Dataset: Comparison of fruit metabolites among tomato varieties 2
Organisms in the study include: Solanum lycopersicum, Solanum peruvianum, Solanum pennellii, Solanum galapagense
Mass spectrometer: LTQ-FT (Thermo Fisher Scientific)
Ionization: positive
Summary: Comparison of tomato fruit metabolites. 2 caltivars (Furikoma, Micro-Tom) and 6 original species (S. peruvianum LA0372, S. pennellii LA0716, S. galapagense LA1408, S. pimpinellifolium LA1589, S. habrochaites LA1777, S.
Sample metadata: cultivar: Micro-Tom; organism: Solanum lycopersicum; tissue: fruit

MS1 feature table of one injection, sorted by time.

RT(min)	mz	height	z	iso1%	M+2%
7.98	500.048	2.0e4	-	-	-
7.98	407.042	7.6e3	-	-	-
8.01	404.034	2.1e4	-	-	-
8.01	810.934	6.3e3	2	97	-
8.04	402.088	4.1e4	-	-	-
8.04	308.021	1.2e4	-	-	-
8.04	197.096	9.2e3	-	-	-
8.04	287.222	9.1e3	-	-	-
8.07	423.017	6.5e4	-	-	-
8.07	249.206	4.8e4	-	-	-
8.07	409.020	4.7e4	-	-	-
8.07	801.307	1.8e4	-	-	-
8.12	438.980	3.7e4	-	-	-
8.12	437.972	1.8e4	-	-	-
8.12	238.092	8.6e3	-	-	-
8.12	256.043	8.3e3	-	-	-
8.12	541.281	7.1e3	-	-	-
8.12	279.159	6.1e3	-	-	-
8.12	177.039	4.8e3	-	-	-
8.15	601.046	2.3e4	-	-	-
8.15	385.057	8.7e3	-	-	-
8.15	143.118	7.8e3	-	-	-
8.15	239.212	4.8e3	-	-	-
8.18	198.185	1.5e4	-	-	-
8.18	324.207	1.5e4	-	-	-
8.18	407.043	1.4e4	-	-	-
8.18	823.034	1.0e4	-	-	-
8.21	409.019	5.1e4	-	-	-
8.24	577.088	2.1e4	-	-	-
8.24	1249.684	8.7e3	-	-	-
8.24	409.014	8.5e3	-	-	-
8.27	423.017	6.9e4	-	-	-
8.27	385.061	5.7e4	-	-	-
8.27	402.088	5.1e4	-	-	-
8.27	310.113	4.3e4	-	-	-
8.27	500.048	3.4e4	2	32	-
8.27	404.035	3.0e4	2	33	-
8.27	769.115	2.9e4	1	34	-
8.27	238.092	1.4e4	-	-	-
8.27	1153.669	1.1e4	-	-	-
8.27	700.061	9.3e3	-	-	-
8.27	802.311	8.7e3	-	-	-
8.27	1154.170	7.3e3	-	-	-
8.27	610.303	4.2e3	-	-	-
8.30	793.072	8.9e3	-	-	-
8.30	326.072	5.8e3	-	-	-
8.33	596.061	2.7e4	-	-	-
8.33	287.222	6.7e3	-	-	-
8.33	402.093	5.8e3	-	-	-
8.33	1101.730	5.3e3	-	-	-
8.35	604.048	1.2e4	-	-	-
8.35	159.113	1.2e4	-	-	-
8.35	366.285	8.9e3	-	-	-
8.35	378.024	6.3e3	-	-	-
8.38	193.034	6.0e4	1	11	-
8.38	1153.168	1.7e4	-	-	-
8.38	786.142	1.3e4	-	-	-
8.38	232.988	8.4e3	-	-	-
8.41	236.184	2.5e4	-	-	-
8.41	692.075	1.4e4	-	-	-
8.41	596.563	1.3e4	-	-	-
8.41	197.096	9.2e3	-	-	-
8.41	340.124	6.6e3	-	-	-
8.44	1101.693	5.4e4	1	74	31
8.44	631.008	2.3e4	-	-	-
8.44	437.973	1.4e4	-	-	-
8.44	1098.956	1.0e4	-	-	-
8.44	402.083	9.4e3	-	-	-
8.44	403.091	6.0e3	-	-	-
8.44	810.882	5.1e3	-	-	-
8.47	423.017	5.6e4	1	18	-
8.47	599.058	1.6e4	-	-	-
8.47	619.057	1.5e4	-	-	-
8.47	294.264	1.5e4	-	-	-
8.47	143.118	8.6e3	-	-	-
8.47	791.084	8.3e3	-	-	-
8.47	193.035	8.1e3	-	-	-
8.47	625.275	7.5e3	-	-	-
8.47	438.986	4.9e3	-	-	-
8.50	409.019	4.7e4	-	-	-
8.50	438.981	3.5e4	-	-	-
8.50	378.040	2.3e4	1	30	-
8.50	325.043	1.4e4	-	-	-
8.50	602.049	7.6e3	-	-	-
8.50	427.030	7.5e3	-	-	-
8.50	215.016	7.2e3	-	-	-
8.53	195.088	1.7e4	-	-	-
8.53	324.207	1.3e4	-	-	-
8.53	1002.441	1.2e4	-	-	-
8.53	788.090	1.2e4	-	-	-
8.53	1495.748	8.4e3	-	-	-
8.53	596.051	4.5e3	-	-	-
8.56	207.159	1.4e4	-	-	-
8.56	391.284	1.1e4	-	-	-
8.58	517.070	1.1e4	-	-	-
8.58	379.033	7.3e3	-	-	-
8.58	163.060	5.3e3	-	-	-
8.61	308.021	1.5e4	-	-	-
8.64	325.043	1.7e4	-	-	-
8.64	342.085	1.4e4	-	-	-
